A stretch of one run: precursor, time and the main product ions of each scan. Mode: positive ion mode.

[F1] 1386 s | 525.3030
344.264 9
363.245 7
429.322 3
441.307 12
489.341 3
507.281 3
507.356 14
525.309 100

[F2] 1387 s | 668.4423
147.068 2
163.072 4
245.193 2
273.181 2
308.160 17
344.262 11
361.283 100

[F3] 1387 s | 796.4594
84.082 10
296.187 14
296.204 5
312.156 76
312.165 24
313.141 50
362.272 15
385.253 5
386.262 5
411.211 35
411.226 68
411.245 22
412.231 79
706.413 21
707.402 100
707.432 54
796.463 15

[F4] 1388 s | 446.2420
73.049 15
74.051 6
86.100 31
132.102 19
135.115 6
147.065 9
165.088 6
183.850 13
200.950 10
208.032 15
284.148 8
286.849 12
321.240 9
334.225 22
334.240 50
342.019 79
346.326 9
355.080 13
400.236 100
410.335 14
429.249 20
430.080 20

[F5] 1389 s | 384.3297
59.051 2
70.067 5
72.084 10
73.086 2
81.073 2
109.099 3
184.017 7
218.194 2
228.048 2
266.060 5
331.288 13
341.145 14
348.141 6
349.290 65
366.320 100

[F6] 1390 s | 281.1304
56.947 10
57.076 10
95.042 10
109.070 11
132.905 9
133.013 9
149.023 37
149.908 26
150.026 75
150.952 12
151.031 93
156.896 13
165.068 13
167.923 10
180.958 10
191.004 39
202.058 29
203.004 11
205.018 11
216.980 45
248.988 100
265.016 29

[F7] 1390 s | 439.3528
84.078 9
159.115 8
237.122 5
265.051 20
287.134 21
349.263 53
351.202 6
354.221 6
393.205 50
421.296 19
421.334 100

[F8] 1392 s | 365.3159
55.056 3
57.035 2
67.056 11
72.081 22
81.072 7
91.058 10
121.073 3
133.093 6
348.284 100
348.302 13

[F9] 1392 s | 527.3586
211.063 16
369.195 22
389.120 89
441.319 71
443.316 24
473.338 25
486.122 25
491.346 100
527.362 78

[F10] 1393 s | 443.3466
72.084 7
98.058 1
98.093 2
123.117 4
240.167 2
335.198 2
353.205 12
364.280 5
371.214 5
381.318 21
382.295 2
399.309 14
425.322 10
443.347 100

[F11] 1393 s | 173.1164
55.937 30
56.042 16
65.040 6
70.051 36
71.058 43
76.022 60
77.042 38
84.986 20
88.008 10
90.903 100
103.033 74
144.077 26

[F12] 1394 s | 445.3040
73.054 1
147.062 5
147.068 1
341.017 17
427.298 8
445.305 100

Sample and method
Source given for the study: vinegar
MS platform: Agilent 5977B,  TripleTOF5600
Run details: material: commercial vinegar
Study: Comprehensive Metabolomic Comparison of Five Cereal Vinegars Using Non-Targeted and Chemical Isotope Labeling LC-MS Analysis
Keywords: GC-MS, LC-MS
Repository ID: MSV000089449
